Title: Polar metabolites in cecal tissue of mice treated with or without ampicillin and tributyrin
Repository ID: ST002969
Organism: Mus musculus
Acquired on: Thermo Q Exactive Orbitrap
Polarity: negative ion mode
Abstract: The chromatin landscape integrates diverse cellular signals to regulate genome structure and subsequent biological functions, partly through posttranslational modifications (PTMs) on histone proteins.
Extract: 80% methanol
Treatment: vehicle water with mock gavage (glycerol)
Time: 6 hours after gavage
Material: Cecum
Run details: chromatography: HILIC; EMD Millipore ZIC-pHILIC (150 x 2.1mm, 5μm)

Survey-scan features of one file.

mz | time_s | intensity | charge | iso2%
69.009 | 555 | 8.0e4 | - | -
135.032 | 555 | 7.1e4 | - | -
137.083 | 555 | 3.6e4 | - | -
102.056 | 557 | 2.8e5 | - | -
116.072 | 557 | 1.9e5 | - | -
142.999 | 557 | 1.0e5 | - | -
60.931 | 557 | 4.7e4 | - | -
79.957 | 557 | 4.4e4 | - | -
130.051 | 559 | 1.8e5 | - | -
147.067 | 559 | 9.2e4 | - | -
178.072 | 559 | 4.9e4 | - | -
376.279 | 559 | 4.2e4 | - | -
146.082 | 559 | 3.7e4 | - | -
131.091 | 561 | 1.6e5 | - | -
142.051 | 561 | 9.6e4 | - | -
135.068 | 561 | 5.6e4 | - | -
102.020 | 561 | 5.3e4 | - | -
146.036 | 561 | 3.9e4 | - | -
514.673 | 561 | 1.0e5 | 2 | -
121.052 | 563 | 1.8e5 | - | -
60.978 | 563 | 1.4e5 | - | -
98.036 | 563 | 5.2e4 | - | -
202.073 | 563 | 4.9e4 | - | -
152.047 | 563 | 3.9e4 | - | -
104.026 | 563 | 3.4e4 | - | -
513.666 | 563 | 5.4e4 | - | -
188.035 | 564 | 2.4e5 | - | -
72.995 | 564 | 1.2e5 | - | -
281.099 | 566 | 2.2e5 | - | -
250.995 | 566 | 5.7e4 | - | -
184.098 | 566 | 5.0e4 | - | -
166.082 | 566 | 3.6e4 | - | -
72.995 | 568 | 1.9e5 | - | -
131.036 | 568 | 1.4e5 | - | -
90.010 | 568 | 9.6e4 | - | -
116.025 | 568 | 6.3e4 | - | -
168.022 | 568 | 4.2e4 | - | -
84.029 | 568 | 3.3e4 | - | -
501.666 | 569 | 8.8e4 | 2 | -
449.109 | 569 | 5.1e4 | 1 | 5
132.057 | 570 | 3.9e5 | - | -
145.052 | 570 | 3.0e5 | - | -
92.026 | 570 | 2.3e5 | - | -
148.052 | 570 | 1.6e5 | - | -
163.062 | 570 | 1.5e5 | - | -
122.036 | 570 | 1.3e5 | - | -
171.068 | 570 | 1.2e5 | - | -
118.041 | 570 | 1.2e5 | - | -
157.052 | 570 | 1.2e5 | - | -
107.025 | 570 | 1.1e5 | - | -
108.020 | 570 | 1.1e5 | - | -
147.068 | 570 | 1.0e5 | - | -
186.079 | 570 | 1.0e5 | - | -
175.062 | 570 | 8.4e4 | - | -
253.031 | 570 | 7.6e4 | - | -
296.617 | 570 | 6.8e4 | - | -
134.072 | 570 | 6.2e4 | - | -
190.073 | 570 | 5.4e4 | - | -
187.062 | 570 | 5.0e4 | - | -
123.020 | 570 | 4.9e4 | - | -
152.047 | 570 | 3.9e4 | - | -
201.089 | 570 | 3.6e4 | - | -
500.658 | 571 | 3.6e4 | - | -
60.978 | 572 | 7.7e4 | - | -
61.008 | 574 | 1.4e5 | - | -
135.051 | 574 | 3.5e4 | - | -
594.242 | 574 | 7.8e4 | - | -
600.297 | 576 | 5.1e4 | 1 | -
62.004 | 578 | 7.9e4 | - | -
352.051 | 578 | 6.3e4 | - | -
331.073 | 578 | 4.2e4 | - | -
598.151 | 578 | 1.3e5 | - | -
101.025 | 580 | 2.2e5 | - | -
268.070 | 580 | 1.3e5 | - | -
61.008 | 580 | 1.1e5 | - | -
557.137 | 580 | 2.8e5 | 1 | 4
478.162 | 580 | 1.7e5 | 1 | 4
803.236 | 580 | 1.5e5 | 1 | 11
543.140 | 580 | 1.3e5 | 1 | 5
573.111 | 580 | 1.2e5 | 1 | 9
825.218 | 580 | 6.0e4 | 1 | 12
487.650 | 580 | 5.4e4 | 2 | -
746.243 | 580 | 3.9e4 | 1 | 11
847.199 | 580 | 3.5e4 | 1 | -
330.069 | 582 | 3.7e5 | - | -
60.977 | 582 | 1.2e5 | - | -
335.061 | 582 | 5.7e4 | - | -
105.046 | 582 | 4.8e4 | - | -
97.041 | 582 | 3.8e4 | - | -
189.078 | 582 | 3.6e4 | - | -
599.154 | 582 | 3.4e4 | 1 | -
63.993 | 583 | 2.2e5 | - | -
72.995 | 583 | 1.9e5 | - | -
273.073 | 583 | 7.3e4 | - | -
642.115 | 586 | 3.4e4 | 1 | -
253.119 | 587 | 3.4e4 | - | -
467.086 | 588 | 3.8e4 | - | -
255.019 | 589 | 6.9e4 | - | -
196.028 | 589 | 6.2e4 | - | -
121.041 | 589 | 4.5e4 | - | -
